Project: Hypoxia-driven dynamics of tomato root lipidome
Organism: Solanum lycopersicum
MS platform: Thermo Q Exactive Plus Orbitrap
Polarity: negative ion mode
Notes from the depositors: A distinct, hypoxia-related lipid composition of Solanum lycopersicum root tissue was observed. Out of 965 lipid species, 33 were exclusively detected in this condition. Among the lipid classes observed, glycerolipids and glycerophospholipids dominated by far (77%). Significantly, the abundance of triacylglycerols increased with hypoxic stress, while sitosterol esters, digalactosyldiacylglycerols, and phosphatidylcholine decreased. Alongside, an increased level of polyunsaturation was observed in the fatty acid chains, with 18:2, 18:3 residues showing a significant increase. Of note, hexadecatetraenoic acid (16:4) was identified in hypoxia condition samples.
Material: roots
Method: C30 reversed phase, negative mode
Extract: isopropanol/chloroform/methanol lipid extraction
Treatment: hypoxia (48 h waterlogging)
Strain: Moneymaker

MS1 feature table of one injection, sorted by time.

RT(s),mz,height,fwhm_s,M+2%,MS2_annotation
809,973.611,5.2e5,11,20,
811,113.988,5.2e5,6,-,
812,116.920,9.7e5,10,-,
815,740.547,4.0e6,13,10,
817,113.988,6.1e5,19,-,
822,115.919,1.2e7,27,-,
822,116.927,7.1e6,21,-,
822,116.920,1.4e6,18,-,
822,113.925,6.3e5,24,-,
822,258.901,6.2e5,19,-,
825,112.984,2.4e7,32,-,
825,158.974,1.5e7,27,3,
825,144.922,7.2e6,37,1,
825,132.922,4.0e6,40,-,
825,100.932,3.0e6,24,-,
825,159.975,1.7e6,26,-,
825,117.935,9.4e5,27,-,
825,212.910,9.0e5,21,-,
825,145.923,8.8e5,24,-,
825,117.927,8.0e5,38,-,
825,156.980,7.9e5,26,-,
828,759.519,1.7e6,15,-,PG 35:2; C41H77O10P [M-H]-
828,752.524,7.5e5,10,16,PE 37:4; C42H76NO8P [M-H]-
836,726.509,1.7e6,15,13,
838,802.561,2.1e7,14,13,
843,116.927,2.0e6,8,-,
844,823.558,1.5e6,10,16,
844,688.492,6.2e5,10,11,
846,786.530,2.0e6,13,14,
846,961.611,1.8e6,9,19,
846,100.932,9.1e5,9,-,
849,158.974,5.3e6,6,-,
849,671.466,1.7e6,26,-,PA 34:2; C37H69O8P [M-H]-
851,714.509,7.9e5,10,-,PE 34:2; C39H74NO8P [M-H]-
851,835.535,7.5e5,12,13,PI 34:1; C43H81O13P [M-H]-
852,828.577,6.2e6,12,14,
854,575.539,1.6e7,12,8,
854,643.526,2.8e6,14,8,
854,574.533,1.1e6,10,-,
855,689.517,1.2e6,15,13,
858,672.470,6.7e5,25,5,
861,112.984,2.2e7,25,-,
861,116.927,4.5e6,27,-,
861,100.932,1.9e6,18,-,
861,159.975,1.1e6,37,-,
861,116.920,8.2e5,8,-,
861,117.935,5.6e5,29,-,
861,117.927,5.1e5,28,-,
864,797.605,1.6e6,12,13,
866,116.920,7.1e5,23,-,
870,721.503,9.7e5,16,-,PG 32:0; C38H75O10P [M-H]-
874,714.509,2.9e7,14,11,PE 34:2; C39H74NO8P [M-H]-
879,747.519,6.2e5,12,13,PG 34:1; C40H77O10P [M-H]-
882,741.528,1.1e6,11,5,
885,740.524,2.5e6,13,-,PE 36:3; C41H76NO8P [M-H]-
885,100.932,7.6e5,3,-,
885,816.577,8.1e6,11,13,PC 35:2; C43H82NO8P [M+HCOO]-
890,861.550,5.5e5,12,14,PI 36:2; C45H83O13P [M-H]-
892,828.577,1.2e6,10,16,
892,975.627,6.3e5,9,21,
896,849.550,5.3e5,10,14,PI 35:1; C44H83O13P [M-H]-
898,842.592,1.8e6,12,13,
898,116.920,7.1e5,13,-,
901,709.552,2.8e6,11,11,
904,786.530,6.2e5,14,12,PS 36:2; C42H78NO10P [M-H]-
907,685.482,5.1e5,26,12,PA 35:2; C38H71O8P [M-H]-
908,100.932,2.8e6,17,-,
908,156.980,7.0e5,41,-,
912,159.975,1.6e6,37,-,
912,116.920,1.4e6,17,-,
912,117.935,9.0e5,26,-,
912,258.901,6.1e5,13,-,
912,113.988,5.4e5,60,-,
913,735.519,1.2e6,11,11,PG 33:0; C39H77O10P [M-H]-
921,728.524,1.1e7,13,11,PE 35:2; C40H76NO8P [M-H]-
926,740.524,1.3e6,10,13,PE 36:3; C41H76NO8P [M-H]-
928,116.920,1.2e6,29,-,
928,212.910,9.9e5,34,-,
931,411.385,8.0e5,13,3,
931,754.540,7.3e5,10,11,PE 37:3; C42H78NO8P [M-H]-
931,799.558,5.7e5,10,15,
938,804.577,5.4e6,12,12,
946,116.920,8.3e5,10,-,
948,113.988,5.9e5,11,-,
949,433.369,5.1e6,11,5,C28H49O3-
949,547.362,6.1e5,16,6,
951,830.592,4.1e6,11,14,PC 36:2; C44H84NO8P [M+HCOO]-
957,112.984,2.9e7,90,-,
957,812.545,6.2e5,11,14,
962,132.922,4.6e6,19,-,
962,133.922,5.1e5,19,-,
964,115.919,1.4e7,19,-,
964,144.922,8.7e6,19,1,
964,116.927,8.1e6,19,-,
964,212.910,1.4e6,16,-,
964,117.935,1.0e6,19,-,
964,258.901,8.5e5,11,-,
964,113.988,6.7e5,16,-,
966,100.932,3.4e6,19,-,
966,116.920,1.7e6,18,29,
966,145.923,9.8e5,18,-,
966,117.927,9.5e5,19,3,
966,113.925,6.9e5,19,-,
972,716.524,2.2e6,13,10,PE 34:1; C39H76NO8P [M-H]-
977,830.592,4.4e6,12,14,PC 36:2; C44H84NO8P [M+HCOO]-
979,584.526,1.1e6,9,9,
979,652.514,5.1e5,11,11,
985,818.592,2.6e6,12,15,
986,742.540,8.6e5,11,12,
996,134.893,7.2e5,23,-,
998,258.901,1.4e6,16,-,
998,200.858,7.1e5,16,-,
998,113.988,6.4e5,24,-,
1004,116.920,1.6e6,35,-,
1012,742.540,4.7e6,11,12,
1020,113.988,6.5e5,18,-,
1022,100.932,3.5e6,29,-,
1022,730.540,1.2e6,10,12,PE 35:1; C40H78NO8P [M-H]-
1031,113.988,6.6e5,11,-,
1043,100.932,4.0e6,14,-,
1043,814.561,1.2e6,14,16,C44H82NO10P [M-H]-
1044,142.928,5.4e5,71,-,
1051,200.858,6.5e5,43,-,
1054,144.922,9.9e6,267,-,
1054,100.932,3.9e6,14,-,
1054,212.910,2.1e6,82,-,
1054,118.923,6.6e5,96,-,
1067,100.932,3.7e6,18,-,
1067,768.555,9.1e5,10,13,PE 38:3; C43H80NO8P [M-H]-
1078,832.608,1.3e6,13,14,
1089,258.901,1.2e6,16,-,
1089,200.858,6.8e5,13,-,
1091,937.534,1.5e6,6,39,
1091,134.893,1.2e6,14,-,
1096,860.647,9.0e5,19,16,C47H90NO12-
1099,840.576,8.1e5,14,-,PS 40:3; C46H84NO10P [M-H]-
1099,932.675,5.7e5,10,21,
1104,158.974,1.7e7,269,-,
1104,100.932,4.1e6,26,-,
1105,160.973,5.2e5,269,-,
1107,115.919,1.7e7,267,7,
1107,116.927,1.0e7,232,-,
1107,132.922,5.6e6,267,3,
1107,159.975,2.1e6,269,1,
1107,116.920,1.9e6,235,-,
1107,117.935,1.3e6,267,-,
1107,145.922,1.2e6,267,-,
1107,113.925,8.0e5,201,-,
1107,101.932,5.4e5,265,-,
1109,133.922,6.3e5,125,-,
1109,114.933,5.4e5,45,-,
1118,858.623,9.4e5,11,15,PC 38:2; C46H88NO8P [M+HCOO]-
1131,133.922,5.7e5,40,-,
1134,651.536,1.3e6,10,12,
1146,842.636,6.7e5,10,15,C47H88NO11-
1154,770.571,3.4e6,11,11,
1158,100.932,3.7e6,51,-,
1165,133.922,5.6e5,19,-,
1166,854.592,5.1e5,11,13,PS 41:3; C47H86NO10P [M-H]-
1168,100.932,3.7e6,35,-,
1174,766.582,1.4e6,10,12,
1174,698.594,1.4e6,10,14,C41H80NO7-
1174,812.572,9.7e5,10,21,
1181,842.592,2.1e6,13,15,PS 40:2; C46H86NO10P [M-H]-
1181,133.922,5.3e5,11,-,
1187,113.988,7.3e5,127,-,
1200,133.922,5.8e5,19,-,
1208,796.586,1.8e6,11,14,PE 40:3; C45H84NO8P [M-H]-
1213,133.922,6.0e5,16,-,
1215,114.933,5.4e5,32,-,
1224,784.586,1.4e6,10,14,PE 39:2; C44H84NO8P [M-H]-
1226,100.932,4.2e6,40,-,
1228,116.927,1.0e7,35,-,
1228,156.980,9.2e5,269,-,
1228,113.925,8.0e5,66,-,
1228,142.928,5.2e5,169,-,
1229,682.599,2.4e6,10,10,
1229,750.587,1.4e6,10,15,
1229,796.577,1.0e6,10,17,
1232,133.922,6.1e5,15,-,
1236,159.978,5.8e5,272,-,
1237,888.678,1.2e6,18,18,C49H94NO12-
1249,856.607,1.0e6,11,15,PS 41:2; C47H88NO10P [M-H]-
1258,886.654,1.6e6,11,16,PC 40:2; C48H92NO8P [M+HCOO]-
1269,258.901,5.7e5,26,-,
1271,100.932,3.6e6,16,-,
1273,134.893,5.1e5,63,-,
1278,810.602,8.5e5,10,15,
1287,870.668,9.2e5,10,16,C49H92NO11-
1287,557.494,8.0e5,11,9,
1292,798.602,4.8e6,11,16,PE 40:2; C45H86NO8P [M-H]-
1300,696.615,7.0e5,8,12,
1302,764.602,5.5e5,8,10,
1303,258.901,6.2e5,18,-,
1305,100.932,3.6e6,27,-,
1305,226.978,5.3e5,16,-,
1306,133.922,5.4e5,35,-,
1313,870.623,1.3e6,15,15,C48H90NO10P [M-H]-
1316,840.603,1.1e6,11,18,
1318,726.626,3.0e6,10,14,C43H84NO7-
1318,794.613,1.4e6,10,13,
1339,100.932,2.9e6,32,-,
1345,824.618,1.7e6,10,16,PE 42:3; C47H88NO8P [M-H]-
1360,812.618,2.9e6,11,12,PE 41:2; C46H88NO8P [M-H]-
1366,112.984,3.5e7,400,-,
1369,710.631,3.9e6,8,12,C43H84NO6-
1369,778.618,1.6e6,10,13,
1369,824.608,1.1e6,8,16,
1369,134.893,5.7e5,25,-,
1371,116.920,1.2e6,8,-,
1377,339.233,1.8e6,152,-,
1379,369.218,1.9e6,475,-,
1380,159.975,1.7e6,10,-,
1380,113.925,6.7e5,45,-,
1380,226.978,5.2e5,26,-,
1388,914.686,1.1e6,11,18,PC 42:2; C50H96NO8P [M+HCOO]-
1404,100.932,3.3e6,21,-,
1404,145.922,9.1e5,21,-,
1404,258.901,5.2e5,15,-,
1415,857.651,2.3e6,8,17,
1420,831.636,8.2e5,8,15,
1423,826.633,6.3e6,9,15,PE 42:2; C47H90NO8P [M-H]-
1427,712.646,9.1e5,8,14,C43H86NO6-
1430,369.218,2.0e6,29,-,
1430,339.233,1.9e6,29,4,
1433,158.974,1.4e7,26,3,
1433,115.919,1.1e7,24,8,
1433,116.927,7.8e6,24,-,
1433,144.922,6.4e6,24,-,
1433,132.922,4.0e6,24,-,
1433,100.932,2.9e6,18,-,
1433,159.975,1.6e6,26,-,
1433,117.935,1.0e6,24,-,
1433,156.980,7.1e5,27,12,
1433,113.925,6.1e5,24,-,
1433,134.893,5.4e5,23,-,
1435,724.646,9.1e5,8,12,C44H86NO6-
1441,212.910,1.6e6,23,-,
1441,116.920,1.3e6,24,-,
1441,145.922,7.3e5,24,-,
1441,226.978,6.9e5,21,-,
1447,754.657,9.5e5,8,13,C45H88NO7-
1452,871.667,9.0e5,8,19,
1455,857.651,1.6e6,7,17,
1455,845.651,7.4e5,6,17,
1460,115.919,6.6e6,6,-,
1464,145.922,5.2e5,24,-,
1468,149.936,8.1e5,467,-,
1473,840.649,1.8e6,8,14,PE 43:2; C48H92NO8P [M-H]-
1477,158.974,9.6e6,25,3,
1477,115.919,7.9e6,19,8,
1477,116.927,5.6e6,24,-,
1477,144.922,4.3e6,24,-,
1477,132.922,2.7e6,24,-,
1477,369.218,2.2e6,24,6,
1477,339.233,2.0e6,24,3,
1477,100.932,1.9e6,24,-,
1477,159.975,1.1e6,24,-,
1477,116.920,8.9e5,24,-,
1477,117.935,6.5e5,24,-,
1477,383.259,5.3e5,24,-,
1477,156.980,5.1e5,25,-,
1485,859.667,2.6e6,8,20,
1485,871.667,5.6e5,15,17,
1493,117.935,6.3e5,21,-,
1496,100.932,1.8e6,21,-,
1496,212.910,1.4e6,16,-,
1498,226.978,8.3e5,15,-,
1498,248.960,6.4e5,11,-,
1500,144.922,3.9e6,21,1,
1501,115.919,7.0e6,21,1,
1501,132.922,2.3e6,21,-,
1501,116.920,8.2e5,21,28,
1503,158.974,8.6e6,23,3,
1503,159.975,1.0e6,21,-,
1511,873.683,9.2e5,7,18,
1511,885.683,5.8e5,7,18,
1512,854.664,2.0e6,9,15,PE 44:2; C49H94NO8P [M-H]-
1520,116.927,4.8e6,75,-,
1520,248.960,9.4e5,8,-,
1523,117.927,5.8e5,77,-,
1530,212.910,1.2e6,24,-,
1531,226.978,8.2e5,23,-,
1533,116.920,7.4e5,28,-,
1541,134.893,7.0e5,13,-,
1552,248.960,3.5e6,8,-,
1552,197.962,5.1e5,8,-,
1557,887.698,5.2e5,6,18,
1559,641.588,1.3e6,6,10,
1564,116.919,5.4e5,6,-,
1570,134.893,5.4e5,26,-,
1583,115.919,4.0e6,19,-,
1588,248.960,7.2e6,8,-,
1590,551.199,1.1e6,8,4,
1590,180.972,8.1e5,8,-,
1601,115.919,3.6e6,21,-,
1616,226.978,1.5e6,28,-,
1619,222.878,8.6e5,70,-,
1619,220.877,5.6e5,47,-,
1622,248.960,9.2e6,11,1,
1622,551.199,1.1e6,11,5,
1622,197.962,1.0e6,11,-,
1622,180.972,6.8e5,11,-,
1624,219.878,5.8e5,49,-,
1627,941.745,1.1e6,7,22,
1634,100.932,8.1e5,7,-,
1643,100.932,7.4e5,44,-,
1645,226.978,1.6e6,18,-,
1648,955.760,7.7e5,8,21,
1655,943.761,5.9e5,11,23,
1660,955.761,5.6e5,6,22,
1668,969.776,1.3e6,7,23,
1669,943.761,5.4e5,7,19,
1679,969.777,5.8e5,8,26,
1690,971.792,9.1e5,6,20,
1700,116.927,2.4e6,36,-,
1715,116.927,2.4e6,13,-,
1716,132.922,9.6e5,37,-,
1726,116.927,2.2e6,6,-,
1728,132.922,8.5e5,19,-,
1729,100.932,6.1e5,100,-,
1731,116.927,2.1e6,86,-,
1739,248.960,1.5e7,120,-,
1739,384.935,5.1e5,104,-,
1741,195.024,6.1e5,99,-,
1746,271.016,1.1e6,611,-,
1747,154.973,6.6e5,120,-,
1749,197.962,1.7e6,102,2,
1770,290.866,6.4e5,460,39,
1771,132.922,7.6e5,39,-,
1783,209.849,5.3e5,191,-,
1784,210.848,5.5e5,199,-,
1804,369.218,1.0e7,577,4,
1804,212.849,7.4e5,228,-,
1809,132.922,6.3e5,31,-,
1817,116.927,1.6e6,15,-,
1831,197.807,5.3e6,125,49,
1831,195.810,4.1e6,117,-,
1831,415.224,8.8e5,287,-,
1831,201.801,5.7e5,108,-,
1833,116.927,1.5e6,13,-,
1841,383.259,1.1e6,602,-,C25H35O3-
1849,116.927,1.6e6,15,-,
1854,339.233,4.7e6,599,-,
1854,132.922,5.8e5,19,-,
1856,273.827,6.5e5,154,-,
1870,132.922,6.1e5,19,-,
1872,275.824,6.3e5,147,-,
1875,116.927,1.7e6,23,-,
1882,340.236,1.3e6,588,-,
1901,100.932,5.5e5,104,-,
1911,226.978,3.2e6,612,-,
1912,116.927,1.9e6,47,-,
1922,132.922,6.4e5,37,-,
1933,100.932,5.4e5,68,-,
1937,116.927,1.8e6,28,-,
1969,116.927,1.7e6,18,-,
1977,116.927,1.7e6,31,-,
2005,116.927,1.6e6,26,-,
2014,132.922,5.9e5,19,-,
2032,116.927,1.7e6,29,-,
2034,132.922,5.9e5,23,-,
2053,113.988,1.0e6,423,-,
2055,132.922,5.8e5,10,-,
2069,132.922,5.5e5,18,-,
2078,116.927,1.5e6,6,-,
2084,132.922,5.8e5,6,-,
2086,437.206,9.4e5,465,-,
2094,132.922,5.7e5,11,-,
2095,116.927,1.6e6,18,-,
2095,113.988,1.0e6,63,-,
2108,116.927,1.5e6,24,-,
2110,132.922,5.4e5,13,-,
2125,132.922,5.1e5,10,-,
2137,116.927,1.5e6,37,-,
2141,132.922,5.4e5,13,-,
2159,113.988,1.0e6,63,-,
2168,116.927,1.5e6,45,-,
2168,132.922,5.5e5,28,-,
2199,384.935,5.4e5,421,-,
2223,132.922,5.7e5,37,-,
2235,552.202,5.6e5,385,-,
2251,113.988,1.1e6,89,-,
2277,551.199,2.0e6,395,-,
2282,132.922,6.2e5,58,-,
2286,112.984,4.6e7,658,-,
2301,231.931,1.3e6,35,-,
2301,113.988,1.0e6,19,-,
2301,235.926,6.0e5,460,-,
2303,234.929,7.1e5,13,-,
2303,233.930,6.5e5,76,-,
2304,180.972,2.3e6,6,-,
2304,128.958,1.1e6,8,-,
2304,236.930,1.1e6,15,-,
2304,316.948,9.3e5,6,-,
2304,230.931,6.1e5,16,-,
2306,100.925,5.2e5,6,-,
2309,222.878,2.1e6,19,-,
2309,159.975,1.6e6,6,-,
2309,220.877,1.3e6,21,-,
